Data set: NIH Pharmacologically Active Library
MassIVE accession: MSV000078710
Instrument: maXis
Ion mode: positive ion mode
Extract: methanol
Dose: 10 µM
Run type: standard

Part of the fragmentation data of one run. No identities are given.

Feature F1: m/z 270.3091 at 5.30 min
[
270.3104;75
220.9496;52
220.9260;38
216.9472;37
212.9088;46
211.1409;48
195.1387;32
186.9384;33
184.1054;35
171.1152;31
170.0572;29
158.1910;100
149.1379;33
145.1111;28
144.0580;43
137.0735;32
135.9503;45
134.8571;24
128.9461;32
124.9878;30
121.0276;46
103.0524;48
]

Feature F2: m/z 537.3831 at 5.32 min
[
537.3878;100
535.3728;17
535.0873;20
459.0995;28
450.3057;20
436.1388;20
343.1555;20
334.7350;28
329.9201;22
315.8298;18
280.0967;20
279.0950;42
274.2131;17
263.9805;18
259.0944;20
251.1815;18
219.0836;18
174.0147;27
173.0001;25
144.8689;18
133.1061;22
115.9901;20
]

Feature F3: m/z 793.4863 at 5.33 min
[
754.4130;7
684.7154;9
642.3359;8
629.3422;8
617.7619;7
559.6590;7
544.8740;8
539.3952;15
538.4553;9
538.4011;24
537.3965;100
453.7842;9
453.6952;7
419.0306;8
396.4616;7
378.3635;9
308.9874;9
306.9650;7
283.2676;10
280.1174;9
239.0543;9
203.1488;8
]

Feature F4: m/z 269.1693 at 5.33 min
[
198.1249;27
195.1432;100
187.0863;35
182.0934;28
175.1455;28
167.1383;33
153.0895;28
151.1464;27
151.1156;35
149.1411;52
141.8235;27
139.0742;28
137.0955;31
136.0872;36
135.0815;28
111.0811;33
109.0981;52
107.0847;57
105.0336;27
103.0561;27
96.0898;28
94.0753;35
]

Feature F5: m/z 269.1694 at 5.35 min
[
237.9111;37
204.8603;35
195.1383;67
191.0702;35
169.0982;38
167.1111;39
164.0760;35
163.1519;43
163.0502;39
151.1482;79
151.1084;35
149.1331;65
149.0942;39
139.0765;49
137.0922;100
125.0983;81
123.1146;38
109.1014;63
109.0636;57
107.0848;48
100.0855;34
96.0880;37
]

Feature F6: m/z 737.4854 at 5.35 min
[
735.4709;63
724.6667;72
696.3111;100
680.1766;65
648.6270;70
642.1346;63
537.4077;73
486.2332;67
485.8470;63
482.2213;73
468.0994;82
437.2246;62
417.0612;88
404.8240;73
400.8930;77
380.2205;70
376.9945;63
368.4449;95
326.9157;68
191.0234;78
153.0277;62
124.0816;75
]

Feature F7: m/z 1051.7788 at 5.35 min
[
970.6803;5
788.0237;5
696.7681;5
676.7704;5
673.3160;6
672.7687;5
644.0274;5
540.4083;5
539.3895;10
538.3998;29
538.1769;5
537.5189;5
537.3945;100
536.2808;5
516.1602;5
461.2261;5
437.2060;6
354.8569;4
333.6509;7
294.8642;5
160.8970;6
134.9982;5
]

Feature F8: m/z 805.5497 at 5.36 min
[
606.7944;7
540.3909;8
539.3655;19
538.3945;23
537.3921;100
488.7336;6
446.8492;6
438.2074;7
434.8182;8
394.2496;6
369.2080;8
326.9157;7
312.9784;6
309.8314;7
306.1044;7
291.1613;18
290.2137;9
274.0909;6
269.9514;7
266.1388;7
262.9307;6
114.0987;6
]

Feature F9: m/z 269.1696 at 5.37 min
[
206.9881;39
200.1163;31
191.1554;37
171.1047;33
167.1407;100
156.0861;30
155.0682;39
151.1508;65
151.0765;37
149.1342;31
144.0986;30
139.0723;52
137.0945;39
119.0839;61
111.0837;37
109.1003;29
96.0918;30
95.0905;45
91.0536;32
73.0784;35
47.0722;35
46.9821;29
]

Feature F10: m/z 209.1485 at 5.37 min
[
203.8502;22
194.1286;24
193.1253;35
180.1087;33
179.1044;100
172.0720;23
167.8993;31
153.0547;29
151.0765;28
151.0569;24
150.0556;30
149.1281;27
149.0990;30
138.9605;28
138.1031;20
134.0677;29
133.1014;35
125.0879;28
123.1145;33
107.0854;37
103.8781;27
101.1315;3
]

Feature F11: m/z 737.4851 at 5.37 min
[
645.3562;77
610.4228;75
579.7059;68
538.4011;68
537.3981;93
494.2845;67
453.1527;72
425.9323;65
415.2177;89
409.2812;89
379.0414;74
364.9420;65
350.9793;72
345.0200;100
322.2360;82
284.1594;72
253.0145;63
231.1323;75
226.9602;79
225.1109;84
215.9983;68
206.0499;72
]

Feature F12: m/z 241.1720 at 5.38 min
[
238.0737;43
224.1325;50
220.0511;41
210.1298;29
209.1097;41
198.1250;59
185.1140;28
184.1111;61
172.1059;32
171.0988;78
170.0909;32
157.0873;36
156.0818;100
143.0825;55
140.9927;63
138.8737;30
114.9549;35
112.9894;47
101.9464;43
98.1376;30
84.0925;67
61.0840;43
]

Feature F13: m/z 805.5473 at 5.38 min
[
723.0277;15
683.5702;16
616.3974;21
569.3677;18
548.7791;15
539.3975;19
538.4011;29
537.7011;15
537.3884;100
519.1307;24
472.3331;15
436.2885;18
419.1204;20
405.8978;18
293.1985;16
291.2082;19
291.1674;16
290.2126;16
243.9911;21
228.1883;18
209.1125;16
172.9792;14
]

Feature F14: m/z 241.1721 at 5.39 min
[
228.1250;22
211.0829;23
210.1066;21
188.1075;27
186.9300;23
184.1076;23
180.1727;27
172.1099;26
171.1038;100
170.0960;26
168.0720;22
157.0797;27
156.0835;19
155.0879;25
155.0334;27
133.0716;26
129.0613;25
128.9867;26
117.0536;26
105.0743;26
97.9909;28
94.0289;32
]

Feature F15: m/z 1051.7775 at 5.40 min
[
874.7379;6
853.2495;5
807.2473;8
754.9594;6
573.7451;6
568.9489;6
540.4142;8
539.4017;14
539.0170;8
538.3922;50
538.2686;6
537.4885;7
537.3930;100
536.9903;5
437.1908;8
407.9854;6
398.4693;7
291.1570;5
261.8214;7
242.1725;6
197.2322;5
129.0522;6
]

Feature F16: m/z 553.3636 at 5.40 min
[
453.9282;39
439.1949;33
438.1965;100
437.1869;53
398.9820;31
388.7828;40
358.0168;42
351.0835;43
339.9771;30
327.2573;31
300.9271;39
291.1672;33
277.1769;37
246.9221;48
240.9444;48
239.9968;42
238.9650;43
201.9788;50
200.1049;32
145.0462;30
120.9421;58
117.9619;36
]

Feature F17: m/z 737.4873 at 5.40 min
[
598.0882;23
538.8322;32
538.3749;42
518.7495;30
483.2528;23
467.8922;23
453.1482;32
449.8959;23
437.2325;22
437.1934;100
424.8278;33
419.0997;27
407.0934;24
397.3695;22
368.9145;24
328.8796;25
325.1830;23
308.2040;24
298.9485;38
285.1129;32
259.9825;24
224.1264;22
]

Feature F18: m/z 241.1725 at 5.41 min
[
223.1114;50
212.1280;35
211.1348;36
209.1210;39
201.0774;32
199.1318;32
190.0835;47
184.1078;49
183.1045;55
172.1084;33
171.0977;100
167.0157;41
156.0726;34
152.9512;32
150.0603;39
149.0065;59
144.0913;42
133.0624;42
113.9880;42
101.0174;38
97.9936;37
91.0554;47
]

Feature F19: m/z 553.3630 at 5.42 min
[
473.9562;40
459.2527;42
451.4633;34
440.2340;42
439.1926;34
438.1979;100
427.2062;37
409.9817;36
343.1110;36
316.0241;36
314.1904;39
283.8539;41
267.1622;30
263.1079;34
261.8889;42
256.0563;36
214.9142;37
140.0747;42
135.1183;37
133.9685;45
112.9872;35
104.9560;33
]

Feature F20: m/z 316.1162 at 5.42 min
[
286.2162;59
260.0605;100
244.1588;49
243.0590;58
230.9353;52
225.0406;42
219.0334;61
216.9920;42
202.9473;63
202.0919;42
198.1192;42
194.0445;43
181.0285;48
180.9777;45
174.9953;43
173.1047;53
163.1054;55
154.0121;55
144.9588;51
124.0725;52
117.0665;48
110.9779;43
]

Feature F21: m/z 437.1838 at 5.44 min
[
437.1900;100
402.3043;24
368.3411;25
335.7842;22
323.2118;24
275.1129;28
259.0909;23
256.8946;24
249.1916;24
206.0382;25
202.1116;23
193.0559;27
188.9190;23
169.0435;29
145.0485;29
128.9595;28
125.9328;22
123.1143;25
100.0634;27
91.8758;27
91.0497;27
63.8939;23
]

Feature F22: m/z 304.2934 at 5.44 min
[
304.2979;48
302.2867;25
287.2137;12
277.1237;11
243.7235;7
223.1024;17
213.2411;14
212.2372;100
199.9950;12
194.9243;11
193.9308;11
178.0628;11
160.1100;16
157.0746;13
147.1053;13
91.0532;57
60.9564;10
]

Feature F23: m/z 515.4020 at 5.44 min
[
392.8788;30
366.1212;35
343.9483;27
321.1896;29
299.0516;33
294.8329;39
282.9659;28
267.1329;34
265.0550;42
252.8781;51
229.1933;49
206.1411;39
203.0210;41
161.0281;34
143.0166;100
139.0824;37
134.0561;44
123.1166;29
117.0234;25
115.0186;36
114.0921;34
89.0044;43
]

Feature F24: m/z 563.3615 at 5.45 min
[
561.5671;36
561.3583;70
521.3273;83
482.2204;46
478.1860;36
475.9124;42
462.2475;45
437.1826;100
397.0638;57
365.1926;62
342.9229;51
340.8032;38
339.2910;59
300.9166;68
295.1303;38
277.1735;58
273.9488;55
260.9238;77
239.9288;51
200.1414;54
174.1774;83
167.9043;55
]

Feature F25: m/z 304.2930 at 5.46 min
[
304.2937;40
280.9609;26
237.8741;19
230.1981;17
214.2418;17
213.2457;16
212.2354;100
210.9497;26
204.1714;28
194.9301;22
194.1140;23
172.1111;16
163.9663;13
149.1135;23
137.1014;26
136.1151;13
134.1023;27
111.9909;20
91.0551;69
46.0224;20
]

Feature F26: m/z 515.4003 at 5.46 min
[
469.2798;40
433.1180;30
368.2307;35
344.1923;32
335.8466;31
301.2104;29
297.9549;29
203.0212;33
188.9219;31
168.9169;37
161.0291;38
160.9197;29
145.0127;29
144.0149;41
143.0146;100
134.0977;26
133.9825;35
133.0694;29
115.0178;79
86.8990;35
66.9054;32
49.9330;29
]

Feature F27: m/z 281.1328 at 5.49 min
[
224.9944;28
219.0542;19
217.9950;46
212.9116;22
211.0656;18
192.9013;32
191.1086;9
171.1000;29
153.9894;34
137.0944;27
134.9426;32
134.0746;17
133.0655;100
115.8573;26
105.0927;34
105.0697;93
103.0557;38
98.9972;37
98.9714;33
90.0044;25
]

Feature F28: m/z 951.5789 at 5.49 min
[
788.8224;5
540.3859;3
538.3986;9
537.3898;18
473.4151;4
448.2806;3
439.1953;7
438.1935;34
437.3034;4
437.1896;100
435.1748;4
427.4452;4
425.7926;3
422.2310;4
347.8800;4
305.1439;4
303.1270;3
278.2082;3
228.1041;3
196.0516;3
195.1080;3
119.0823;4
]

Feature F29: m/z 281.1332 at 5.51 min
[
279.1449;48
260.9077;70
221.8646;40
205.1338;41
205.0597;37
197.9149;53
191.1636;66
185.0111;50
184.1080;40
183.9109;42
182.0827;46
181.0314;41
167.0724;46
160.9626;54
149.1354;54
149.0576;51
133.0661;100
123.1145;59
115.0360;63
110.9717;40
105.0674;50
103.0541;37
]

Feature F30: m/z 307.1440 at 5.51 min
[
305.1578;61
304.3031;81
267.1689;70
266.0802;96
262.1179;26
242.9817;56
216.9823;94
213.2399;41
205.1395;94
201.0916;41
201.0295;83
198.9635;76
186.9274;63
164.1040;100
164.0836;61
163.9790;78
163.0831;56
160.1152;67
133.9387;72
110.9151;46
105.0662;46
91.0479;63
]

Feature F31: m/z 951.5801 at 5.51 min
[
734.2456;10
545.1016;11
538.3966;30
537.4297;25
537.3867;43
509.1567;11
468.0517;11
439.1962;30
438.2459;12
438.1973;34
437.1915;100
437.1120;10
436.8997;10
435.1778;30
434.2989;11
397.3577;14
397.1435;13
392.3073;11
379.1925;12
277.1174;10
152.0738;10
151.0740;12
]

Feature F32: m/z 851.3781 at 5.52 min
[
807.9870;100
788.5764;51
726.0331;46
622.2570;37
565.9721;39
539.2701;47
537.4011;59
459.1294;46
437.1894;79
435.1718;35
404.1432;40
378.9832;35
337.1207;39
335.1496;36
317.1541;35
249.7546;60
232.9756;35
223.0967;41
216.9794;39
198.9719;43
147.9588;38
144.1750;41
]

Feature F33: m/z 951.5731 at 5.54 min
[
854.6231;17
790.1987;19
755.7042;18
682.3065;18
643.4921;28
539.4027;30
538.3911;93
537.4799;18
537.3911;100
528.0300;18
526.2797;26
438.2192;44
438.1849;37
437.1911;99
436.1767;23
435.4036;17
435.1833;64
423.2666;17
295.1890;21
291.1608;18
169.1266;19
95.0683;17
]

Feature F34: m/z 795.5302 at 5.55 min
[
793.5368;59
707.2889;81
580.1040;49
571.3358;47
570.4608;57
543.2279;57
538.4078;63
537.3901;53
521.1146;63
427.9353;71
418.8842;75
381.3196;59
376.8592;59
366.8534;65
338.1633;74
327.2180;51
323.1515;62
301.1761;90
282.1834;53
277.1375;72
239.0914;100
47.0203;72
]

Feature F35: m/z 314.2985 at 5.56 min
[
298.1819;62
260.0534;100
236.8991;55
225.0424;53
219.1015;46
215.0897;43
203.0046;58
197.0871;46
195.0776;46
185.9166;65
168.0929;66
161.0915;46
156.9452;49
156.0091;44
152.0298;42
146.1295;60
146.0934;44
135.0815;43
120.0792;54
119.0889;48
107.0814;45
105.0439;41
]

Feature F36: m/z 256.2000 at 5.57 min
[
218.0980;15
210.9848;13
210.1242;13
198.1307;13
185.1114;15
184.1113;52
172.1093;15
171.1309;15
171.1044;100
170.0998;54
159.1045;13
158.0593;18
156.0815;27
156.0414;14
145.0967;17
144.0795;13
135.9666;17
132.9019;15
126.1297;16
116.9741;15
98.9735;13
90.0366;19
]

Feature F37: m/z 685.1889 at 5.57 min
[
683.4353;24
568.8125;23
559.6265;21
536.1058;22
461.0766;24
407.2224;22
372.1081;22
371.9604;27
357.0951;20
356.0941;39
355.9264;22
355.1087;28
354.0953;100
353.7855;27
346.8824;21
339.0570;27
330.1337;20
313.1898;23
300.0341;21
299.8167;27
298.0356;22
140.9692;27
]

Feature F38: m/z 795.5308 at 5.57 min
[
795.5404;100
794.0024;10
728.4169;11
685.4661;20
662.0376;12
593.7404;10
578.1020;12
554.3935;13
538.3963;21
466.1980;13
449.1621;11
440.4602;11
430.7604;11
429.9553;12
423.7787;11
339.8784;16
307.1431;10
280.1143;12
247.9086;15
166.9594;14
129.9879;15
129.9198;15
]

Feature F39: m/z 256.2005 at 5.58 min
[
256.2020;100
224.0759;22
212.1717;23
199.9249;24
198.9158;16
197.1065;20
185.0761;21
184.1113;35
174.9718;16
171.1048;70
170.0940;18
167.9509;22
163.1111;24
158.0961;24
157.0873;16
156.0778;20
154.0635;19
142.0559;15
140.9266;20
134.9475;16
132.0474;20
105.0683;16
]

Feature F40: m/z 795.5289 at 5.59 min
[
735.3464;74
621.8203;62
610.7917;57
607.3091;62
587.0901;78
539.3779;64
538.4168;83
537.4116;72
472.1688;59
444.1520;62
416.1917;64
385.1887;76
363.9541;62
300.0061;62
291.9423;55
280.1408;64
265.1817;74
244.9371;67
228.9346;53
219.8858;79
177.1135;72
166.1629;100
]

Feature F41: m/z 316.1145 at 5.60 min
[
300.2716;33
262.9209;40
234.9881;32
219.0631;33
217.0235;31
216.9823;32
214.1186;33
202.9818;33
198.9664;33
198.0886;42
197.0786;33
188.9274;33
177.0764;35
165.9962;35
163.1416;34
156.0140;33
154.0166;31
147.1151;36
144.9623;100
119.0845;38
110.9708;38
107.0484;35
]

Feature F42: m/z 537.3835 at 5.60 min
[
537.3904;100
535.3514;7
514.5198;9
507.8820;8
420.1355;8
392.9107;9
392.7056;8
386.1619;9
371.1928;9
371.0011;7
369.2089;9
323.9855;8
323.0940;7
307.1045;7
262.0148;7
259.0719;7
249.0505;7
238.9405;9
216.9869;8
196.0851;7
172.0145;9
154.0116;10
]

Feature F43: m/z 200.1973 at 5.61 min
[
194.9218;47
190.1221;21
175.9684;30
171.1047;33
170.0778;39
168.1134;23
168.0747;43
158.9814;38
158.0642;26
157.0873;59
156.9879;51
154.0586;41
140.9478;34
138.9493;100
115.9708;60
113.9541;7
101.9619;14
47.0025;46
]

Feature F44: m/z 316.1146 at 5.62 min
[
262.0534;30
246.2128;33
234.9870;31
230.0592;42
216.9874;100
198.9710;77
197.0813;42
196.1185;50
177.9382;42
166.9875;35
161.0917;54
150.8759;32
144.9668;50
143.9696;42
135.0790;42
131.0155;40
130.0809;32
126.9503;30
126.0067;47
123.0769;38
117.9966;53
94.9518;42
]

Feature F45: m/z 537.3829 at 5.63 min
[
495.1477;73
476.2994;68
442.3291;83
441.3418;94
403.1915;82
369.2073;100
368.3530;65
358.7856;65
351.0613;83
313.0944;65
258.9951;79
239.0143;74
227.0532;65
225.0333;68
217.0674;74
216.9735;74
198.9776;67
181.9350;68
176.0687;65
171.0630;73
169.0073;95
144.9792;65
]

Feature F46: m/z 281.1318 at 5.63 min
[
265.1687;18
257.8656;18
240.8981;32
221.0531;24
209.0377;22
201.0550;32
184.1080;28
176.0133;20
169.0774;22
162.0604;18
149.0163;21
134.0700;10
133.0652;100
113.0614;23
107.0792;27
105.9187;12
105.0726;21
103.0521;14
87.0716;27
]

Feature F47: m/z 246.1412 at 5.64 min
[
244.1994;36
218.0979;34
191.0398;44
180.0900;22
158.9162;40
155.0905;26
135.0837;49
134.0608;43
133.0722;48
133.0630;37
133.0555;40
124.9877;27
116.9675;47
105.0703;44
103.0562;100
98.9741;53
91.0498;43
]

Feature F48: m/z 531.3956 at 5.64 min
[
516.1600;31
449.2926;24
386.9133;24
385.1661;21
372.9205;28
333.1492;22
302.1439;31
289.9053;32
287.8992;33
233.2795;28
224.9139;35
204.9770;37
179.1110;34
158.9287;40
143.0159;100
134.0977;43
133.0625;34
128.9528;35
126.1296;33
116.8900;32
107.0483;31
104.9993;38
]

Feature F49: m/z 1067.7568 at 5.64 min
[
978.5649;17
805.8289;27
805.2640;17
794.7479;15
694.8829;18
692.2562;18
677.1481;26
664.8876;26
555.3965;15
554.3892;21
553.3824;44
550.8885;16
537.4173;22
516.1238;19
493.2363;19
437.2045;26
434.9840;15
362.9485;19
326.7787;19
314.1766;16
313.1781;100
283.1470;21
]

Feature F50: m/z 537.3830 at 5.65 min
[
535.7231;60
535.2257;59
485.5311;62
449.3729;63
437.1912;58
429.2043;66
393.9453;74
370.2176;62
369.2180;100
336.0765;74
294.8641;59
282.9797;64
275.0473;56
274.9185;58
250.9514;60
217.9833;59
216.9941;56
207.0368;56
139.1530;81
135.0883;60
119.0867;58
93.0146;56
]

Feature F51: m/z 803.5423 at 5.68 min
[
666.9681;4
599.3378;4
542.4135;3
540.3835;7
539.4011;19
538.3950;41
537.8293;3
537.3914;100
536.2024;5
533.1097;4
413.1318;3
406.8649;5
378.8440;3
330.6546;4
313.1685;4
291.1913;4
289.1526;9
279.1723;4
264.9323;4
258.9792;4
233.0882;5
120.9401;5
]

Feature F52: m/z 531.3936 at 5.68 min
[
529.4625;38
524.7831;33
390.0990;37
385.1732;33
380.0652;36
371.8606;32
369.1672;29
335.8613;32
330.9840;33
309.1835;29
303.1689;51
286.1829;30
267.1626;38
265.2109;30
262.9630;37
258.9600;34
255.7160;38
233.0912;46
153.0031;30
144.9552;36
143.0145;100
105.0010;34
]

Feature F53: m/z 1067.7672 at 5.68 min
[
944.0026;31
896.0115;29
822.0353;31
818.2391;30
817.0724;31
715.2885;35
706.7650;34
632.7776;35
554.4212;28
554.3769;29
554.3465;34
553.3878;96
537.3808;43
518.1291;38
480.5879;41
358.0924;33
340.8368;29
313.1750;100
285.1132;36
263.2051;32
176.0503;28
133.0465;39
]

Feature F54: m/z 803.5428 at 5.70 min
[
548.9329;3
539.3970;14
538.3976;34
537.3940;100
482.4614;3
411.6765;4
368.0436;3
330.0575;3
289.1556;5
]

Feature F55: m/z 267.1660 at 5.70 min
[
265.1784;11
265.1266;11
241.0496;12
224.0908;11
223.1175;9
208.1150;12
201.0239;10
197.0953;14
150.1385;14
99.8824;5
99.0110;16
98.9852;100
98.9556;28
75.9736;5
52.0191;9
]

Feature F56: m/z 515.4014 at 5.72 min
[
513.4368;13
412.3714;12
397.1476;15
368.3453;14
358.7819;14
312.2927;14
275.8830;14
254.1301;12
236.1551;16
228.0620;12
211.0627;13
179.0365;16
163.1518;18
157.1023;16
154.9443;16
144.0204;12
143.0170;100
133.0345;14
115.0208;30
106.0007;15
89.0102;12
70.8933;19
]

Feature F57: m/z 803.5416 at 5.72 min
[
679.8648;11
632.0215;12
590.2629;12
540.4054;11
539.4136;16
539.3813;29
538.8047;12
538.3992;50
537.3935;100
532.9027;12
519.0535;14
484.6936;16
470.9370;11
431.0246;13
369.0065;11
368.3644;12
240.9630;13
233.0928;14
232.2744;14
220.9347;15
158.9638;11
135.0074;13
]

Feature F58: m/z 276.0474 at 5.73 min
[
276.0450;36
274.0051;55
267.0616;47
234.9942;40
198.9804;35
198.9355;45
187.0934;48
185.1221;31
177.9382;30
161.0763;45
158.0692;58
156.9952;58
156.0127;88
154.0208;100
149.0941;43
149.0430;51
144.0054;43
143.0444;50
128.0638;48
123.0372;48
122.1051;42
116.0073;35
]

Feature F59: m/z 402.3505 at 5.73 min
[
374.2554;8
323.2229;8
313.1895;8
303.1827;8
284.2652;31
283.8307;6
283.2612;100
282.6917;7
276.0351;10
273.1393;8
264.1520;8
246.9254;8
236.1581;8
227.9809;8
205.9356;13
197.1289;8
184.9516;7
172.1112;9
148.0339;8
136.1104;8
97.0993;8
82.9846;13
]

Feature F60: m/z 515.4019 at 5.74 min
[
388.9087;22
385.8609;19
372.2060;19
310.9709;20
309.3094;25
294.8709;22
289.1501;20
228.1522;18
221.0768;19
214.0633;21
161.0207;32
149.1306;23
149.0917;20
145.0127;22
143.0171;100
136.0269;21
133.0189;20
128.0977;20
119.0155;18
115.0211;39
106.9948;19
105.0002;77
]
